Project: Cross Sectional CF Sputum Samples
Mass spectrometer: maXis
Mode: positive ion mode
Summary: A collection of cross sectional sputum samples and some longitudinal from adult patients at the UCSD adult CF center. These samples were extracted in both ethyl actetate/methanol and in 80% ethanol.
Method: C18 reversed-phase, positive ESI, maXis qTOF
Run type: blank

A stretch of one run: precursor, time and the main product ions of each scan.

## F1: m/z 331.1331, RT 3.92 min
86.0926 17
105.0339 31
149.0600 100
158.0172 15
172.1174 17
183.0166 14
184.0346 16
252.8841 13
268.0416 15
329.1580 13

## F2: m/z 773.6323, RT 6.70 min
86.0944 13
129.0665 12
175.0322 11
184.0714 100
199.0732 13
309.1658 13
339.9164 13
371.1627 12
449.8415 11
655.5065 11

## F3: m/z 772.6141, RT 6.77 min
63.9823 13
155.0079 11
167.0410 10
184.0725 100
350.7473 10
505.7992 11
695.4920 10
714.0098 11
769.5831 10
772.6093 18

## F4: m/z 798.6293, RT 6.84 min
142.0852 14
184.0715 100
184.1076 14
212.1006 13
219.9512 14
362.0132 15
399.0554 14
461.3192 15
590.9100 14
796.6039 18

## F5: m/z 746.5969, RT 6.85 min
135.0053 18
140.0664 17
153.0123 23
184.0715 100
185.0772 24
224.2052 21
265.9726 20
386.0934 21
397.0089 21
690.4952 17

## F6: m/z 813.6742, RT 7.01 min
104.1273 14
109.1045 20
168.0626 20
184.0720 100
204.1141 18
207.9932 26
274.1161 14
605.5541 19
627.5335 21
645.6901 14

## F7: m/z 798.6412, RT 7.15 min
83.0235 11
86.0981 14
135.0029 11
184.0719 100
345.0375 11
414.2883 11
455.2802 13
458.1649 11
611.5274 11
796.6271 10

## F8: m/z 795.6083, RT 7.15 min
184.0726 100
185.0726 18
192.0266 9
266.2482 9
400.7966 9
483.9243 9
607.5520 9
712.9432 9
724.5507 11
736.5240 10

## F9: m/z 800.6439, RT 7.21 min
118.1381 11
136.1185 12
184.0734 100
185.0743 11
186.1061 11
194.9993 13
304.0247 15
354.7984 12
513.0004 11
538.4230 12

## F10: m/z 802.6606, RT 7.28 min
124.9999 23
133.1016 18
184.0722 100
186.0734 19
190.0179 19
240.7546 18
431.4601 18
649.9902 17
798.6312 23
799.6246 21

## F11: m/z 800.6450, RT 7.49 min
138.0581 8
162.0204 10
168.0342 13
184.0730 100
185.0778 11
188.0283 7
404.7938 9
484.0418 7
608.7623 8
653.8328 8

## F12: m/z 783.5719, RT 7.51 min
88.1055 6
89.0540 6
98.9822 5
146.9789 20
184.0729 100
204.0914 6
251.1642 5
338.2764 5
665.2433 5
668.0149 5

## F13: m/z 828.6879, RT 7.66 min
80.0991 9
105.1094 9
121.0972 8
146.9812 12
184.0721 100
288.8568 9
399.0236 9
418.8528 9
639.5325 10
724.5455 8

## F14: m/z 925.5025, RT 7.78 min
138.0783 9
184.0697 9
206.0871 10
366.1322 10
507.2132 9
635.4615 9
754.5488 11
918.8922 10
922.0129 100
923.0044 60

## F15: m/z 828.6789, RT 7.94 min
123.8712 13
146.9865 13
184.0725 100
185.0732 14
372.0592 12
461.2673 12
502.2867 14
628.5195 12
768.5942 12
826.6559 16

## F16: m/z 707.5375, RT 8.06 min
98.9179 9
98.9851 10
184.0718 100
185.0791 16
245.2231 10
250.1694 9
297.9924 9
340.2884 9
593.8362 10
605.3385 10

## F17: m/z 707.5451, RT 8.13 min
52.0644 7
80.9554 7
146.9796 10
184.0718 100
185.0723 10
208.0239 8
278.0007 9
333.1884 7
528.4695 8
564.5279 14

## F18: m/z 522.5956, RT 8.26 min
85.0995 10
109.1067 11
135.0006 17
184.0698 10
250.2546 9
264.2667 9
298.3549 14
309.9669 10
443.1169 9
522.5942 100

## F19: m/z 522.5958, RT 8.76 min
126.0536 7
151.0098 4
184.0697 5
244.0729 6
252.8810 5
271.3127 5
298.3407 7
355.1656 5
510.3655 5
522.5974 100

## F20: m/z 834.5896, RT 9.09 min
184.0727 100
185.0799 17
649.5118 13
766.5619 19
767.5629 14
774.5163 16
774.5777 12
780.5527 14
832.5776 14
834.5887 12

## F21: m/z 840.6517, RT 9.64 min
146.9846 27
184.0741 100
279.0900 41
297.0959 54
336.1410 19
666.4780 25
725.5594 29
768.4827 21
781.5083 19
783.5565 18

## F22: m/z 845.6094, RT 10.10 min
184.0733 33
251.0916 21
279.0891 20
297.0951 32
298.0988 33
723.4993 24
724.4946 25
782.5601 20
808.0021 32
845.6053 100

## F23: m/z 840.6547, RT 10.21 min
146.9787 29
184.0692 21
279.0856 30
297.0971 100
298.0981 19
409.2338 18
505.2719 15
577.5136 14
723.4934 17
782.5609 44

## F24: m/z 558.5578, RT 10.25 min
168.0471 36
175.1322 32
252.8999 27
289.0154 32
314.6673 27
317.8880 43
386.2337 30
425.3304 29
556.2675 29
558.5615 100

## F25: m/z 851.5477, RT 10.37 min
184.0750 100
189.0247 17
470.8119 15
577.5233 20
723.4951 27
724.5662 16
782.5640 56
783.5667 15
847.6243 20
848.6179 20

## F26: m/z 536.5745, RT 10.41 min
130.1186 5
163.0010 4
183.9103 4
184.8875 5
187.1161 4
246.0267 4
281.0577 4
283.2749 6
284.2979 11
536.5740 100

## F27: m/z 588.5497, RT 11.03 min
103.8843 44
158.9626 39
176.0679 40
243.9958 36
262.9247 39
274.8932 34
284.9079 47
348.9784 39
420.8782 36
588.5558 100

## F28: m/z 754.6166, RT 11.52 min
146.9843 13
184.0729 16
216.9207 15
226.9549 14
253.0689 100
254.0768 17
495.3123 13
710.3914 14
711.3719 21
712.3677 17

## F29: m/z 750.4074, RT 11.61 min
117.0926 20
178.1100 13
206.8924 13
216.9246 21
253.0676 30
361.2738 17
709.3825 100
710.3832 43
711.3792 42
712.3905 26

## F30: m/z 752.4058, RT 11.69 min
160.0578 16
203.1841 18
216.9189 28
243.9610 19
253.0703 51
709.3799 65
709.5013 19
710.3801 83
711.3797 100
712.3798 28

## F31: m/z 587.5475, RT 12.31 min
131.1209 11
135.0019 11
147.0146 12
216.9238 30
226.9514 17
238.9757 10
253.9224 10
368.9644 10
382.9712 15
587.5457 100

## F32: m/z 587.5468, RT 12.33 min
104.0085 13
147.0136 13
158.9615 17
162.0582 11
205.9185 11
226.9461 20
362.9965 13
431.1545 13
521.0002 15
587.5453 100

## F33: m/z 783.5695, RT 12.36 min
146.9815 59
184.0735 100
206.9298 13
216.9192 19
236.9422 14
254.8193 14
599.4958 17
724.4874 14
725.5352 14
783.5675 16

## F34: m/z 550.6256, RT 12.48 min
104.0140 17
148.0082 28
158.9652 18
175.0380 16
203.0680 17
242.8451 16
249.0364 17
255.9254 15
548.6107 17
550.6260 100

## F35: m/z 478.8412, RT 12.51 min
90.9780 42
116.1031 48
124.0818 42
162.0435 42
216.9213 100
241.0454 46
256.2601 82
337.1008 65
403.2484 43
421.2082 41

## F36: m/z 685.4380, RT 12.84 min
162.0507 11
176.0733 12
216.9211 16
226.9478 16
264.8517 12
317.8808 16
389.2672 13
464.9592 12
553.3313 16
685.4302 100

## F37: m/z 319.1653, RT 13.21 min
107.0606 15
124.0926 9
178.1388 11
213.1125 47
235.0975 9
236.1055 9
237.1094 25
249.1298 11
278.1389 24
319.1652 100

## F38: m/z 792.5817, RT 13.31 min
184.0724 100
185.0731 18
604.5302 12
605.5490 59
606.5480 58
607.5667 12
666.4727 23
725.5546 24
733.5150 18
735.5377 18
